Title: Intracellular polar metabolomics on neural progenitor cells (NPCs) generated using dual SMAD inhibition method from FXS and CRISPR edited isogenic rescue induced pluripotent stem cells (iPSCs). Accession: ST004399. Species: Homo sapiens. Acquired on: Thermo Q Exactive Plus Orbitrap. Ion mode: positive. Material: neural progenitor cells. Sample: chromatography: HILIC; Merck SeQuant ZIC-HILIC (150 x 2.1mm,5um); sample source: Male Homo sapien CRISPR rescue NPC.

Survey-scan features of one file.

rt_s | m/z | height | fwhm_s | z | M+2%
467 | 106.086 | 9.9e5 | 7 | - | -
469 | 120.066 | 1.0e7 | 9 | 1 | -
469 | 74.061 | 2.7e6 | 13 | 1 | -
469 | 102.055 | 2.6e6 | 13 | 1 | -
471 | 138.102 | 3.3e6 | 107 | - | -
471 | 140.118 | 3.0e6 | 11 | - | -
471 | 114.066 | 1.7e6 | 7 | - | -
471 | 125.071 | 1.6e6 | 19 | - | -
471 | 106.086 | 1.2e6 | 10 | - | -
471 | 139.123 | 1.1e6 | 69 | - | -
471 | 95.061 | 1.1e6 | 63 | - | -
471 | 213.123 | 9.0e5 | 30 | 1 | -
471 | 115.123 | 7.0e5 | 124 | - | -
471 | 231.134 | 4.8e5 | 29 | - | -
472 | 156.077 | 9.1e6 | 14 | 1 | 3
472 | 110.071 | 3.0e6 | 16 | 1 | -
472 | 90.055 | 1.3e6 | 6 | - | -
472 | 123.040 | 6.6e5 | 13 | - | -
474 | 309.129 | 6.0e5 | 13 | 1 | -
477 | 90.055 | 5.9e6 | 6 | 1 | -
477 | 104.118 | 3.2e6 | 16 | - | -
477 | 252.144 | 8.0e5 | 153 | - | -
478 | 132.077 | 1.5e8 | 13 | 1 | -
478 | 133.080 | 6.2e6 | 13 | 1 | -
478 | 133.074 | 1.8e6 | 10 | - | -
478 | 131.118 | 1.5e6 | 26 | - | -
478 | 176.118 | 6.1e5 | 31 | - | -
478 | 154.134 | 6.1e5 | 67 | 1 | -
478 | 112.087 | 6.1e5 | 33 | - | -
478 | 151.086 | 5.9e5 | 31 | - | -
479 | 114.066 | 5.3e6 | 11 | 1 | -
479 | 104.107 | 4.6e6 | 9 | 1 | -
479 | 140.118 | 3.3e6 | 17 | 1 | -
479 | 90.092 | 2.7e6 | 7 | - | -
479 | 258.110 | 2.2e6 | 13 | 1 | -
479 | 87.092 | 1.9e6 | 19 | 1 | -
479 | 111.092 | 1.8e6 | 10 | 1 | -
479 | 111.055 | 1.7e6 | 17 | 1 | -
479 | 195.113 | 1.6e6 | 30 | 1 | -
479 | 126.103 | 1.5e6 | 31 | 1 | -
479 | 152.118 | 1.3e6 | 27 | - | -
479 | 203.175 | 1.3e6 | 38 | - | -
479 | 141.102 | 1.2e6 | 64 | - | -
479 | 212.139 | 1.1e6 | 33 | 1 | -
479 | 177.102 | 8.8e5 | 31 | - | -
479 | 194.129 | 8.0e5 | 38 | 1 | -
479 | 230.150 | 7.1e5 | 34 | - | -
479 | 86.097 | 6.9e5 | 34 | - | -
479 | 170.129 | 5.6e5 | 31 | - | -
482 | 72.081 | 2.2e6 | 27 | - | -
482 | 127.087 | 1.5e6 | 27 | 1 | -
484 | 129.066 | 2.0e7 | 13 | 1 | -
484 | 88.076 | 1.1e7 | 23 | - | -
484 | 104.118 | 4.0e6 | 16 | 1 | -
484 | 83.061 | 3.1e6 | 11 | 1 | -
484 | 131.053 | 9.5e5 | 4 | - | -
485 | 84.045 | 7.4e6 | 4 | - | -
485 | 87.092 | 2.2e6 | 36 | 1 | -
487 | 124.087 | 2.3e6 | 27 | - | -
487 | 127.123 | 8.2e5 | 37 | 1 | -
487 | 191.040 | 7.3e5 | 23 | - | -
488 | 131.118 | 3.8e6 | 18 | 1 | -
488 | 151.048 | 1.8e6 | 18 | 1 | -
488 | 156.042 | 8.1e5 | 24 | - | -
489 | 169.058 | 7.9e6 | 18 | 1 | -
489 | 234.077 | 2.8e6 | 26 | - | -
489 | 152.032 | 9.9e5 | 18 | - | -
489 | 211.107 | 7.8e5 | 26 | 1 | -
489 | 255.097 | 7.0e5 | 18 | - | -
491 | 101.071 | 4.2e6 | 7 | - | -
491 | 130.046 | 1.2e6 | 11 | - | -
492 | 84.045 | 4.5e7 | 7 | 1 | -
492 | 85.048 | 2.1e6 | 9 | 1 | -
492 | 130.034 | 7.4e5 | 7 | - | -
492 | 147.058 | 6.6e5 | 9 | - | -
492 | 130.062 | 4.8e5 | 10 | - | -
494 | 131.053 | 1.1e7 | 13 | 1 | -
494 | 171.076 | 4.7e6 | 13 | 1 | -
494 | 250.051 | 3.0e6 | 18 | 1 | 6
494 | 86.060 | 2.6e6 | 20 | 1 | -
494 | 102.055 | 1.0e6 | 16 | - | -
494 | 153.066 | 7.8e5 | 16 | 1 | -
494 | 103.087 | 7.1e5 | 18 | - | -
494 | 185.032 | 6.9e5 | 13 | - | -
494 | 239.102 | 5.2e5 | 18 | - | -
495 | 147.076 | 2.1e8 | 13 | 1 | 1
495 | 130.050 | 2.1e8 | 13 | 1 | 1
495 | 84.045 | 4.9e7 | 9 | 1 | -
495 | 148.080 | 1.2e7 | 13 | 1 | -
495 | 664.115 | 4.7e6 | 13 | 1 | 7
495 | 148.073 | 1.7e6 | 13 | 1 | -
495 | 332.561 | 1.1e6 | 13 | 2 | -
495 | 110.027 | 9.8e5 | 13 | - | -
495 | 80.050 | 4.8e5 | 16 | - | -
497 | 123.055 | 7.5e6 | 41 | - | -
497 | 146.092 | 1.4e6 | 13 | - | -
499 | 104.118 | 3.4e6 | 30 | - | -
499 | 83.061 | 1.2e6 | 9 | - | -
499 | 576.193 | 1.1e6 | 14 | 1 | -
501 | 365.105 | 9.3e6 | 13 | 1 | 2
